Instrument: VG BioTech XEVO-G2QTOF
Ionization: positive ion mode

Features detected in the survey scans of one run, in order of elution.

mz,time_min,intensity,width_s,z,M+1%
186.983,9.60,4.6e2,1,-,-
131.533,9.60,2.8e2,1,-,-
186.958,9.61,6.4e2,3,-,-
140.996,9.62,2.8e2,1,-,-
110.521,9.62,3.0e2,3,-,-
141.958,9.63,4.2e2,2,-,-
186.981,9.64,4.6e2,2,-,-
182.963,9.64,3.0e2,3,-,-
140.998,9.64,2.8e2,1,-,-
112.519,9.64,4.8e2,2,-,-
131.534,9.65,3.0e2,2,-,-
223.988,9.66,3.5e2,4,-,-
110.521,9.66,3.1e2,1,-,-
140.994,9.66,3.0e2,2,-,-
154.992,9.66,3.6e2,1,-,-
241.885,9.66,2.7e2,1,-,-
110.521,9.67,3.5e2,0,-,-
186.981,9.67,3.7e2,2,-,-
237.188,9.67,2.7e2,1,-,-
141.957,9.67,3.4e2,2,-,-
186.960,9.68,3.2e2,1,-,-
186.954,9.68,3.4e2,1,-,-
143.960,9.68,2.8e2,1,-,-
182.962,9.69,3.1e2,1,-,-
130.966,9.69,2.7e2,1,-,-
112.519,9.69,4.5e2,4,-,-
186.984,9.69,4.5e2,0,-,-
171.148,9.69,3.9e2,1,-,-
182.985,9.71,5.1e2,1,-,-
171.151,9.71,3.2e2,1,-,-
100.510,9.71,2.7e2,2,-,-
182.988,9.72,4.3e2,1,-,-
158.004,9.72,2.8e2,2,-,-
112.518,9.73,5.2e2,1,-,-
143.958,9.73,3.2e2,1,-,-
223.988,9.74,3.6e2,1,-,-
186.957,9.74,6.0e2,4,-,-
182.987,9.74,3.2e2,1,-,-
131.535,9.74,2.9e2,0,-,-
112.519,9.74,5.0e2,1,-,-
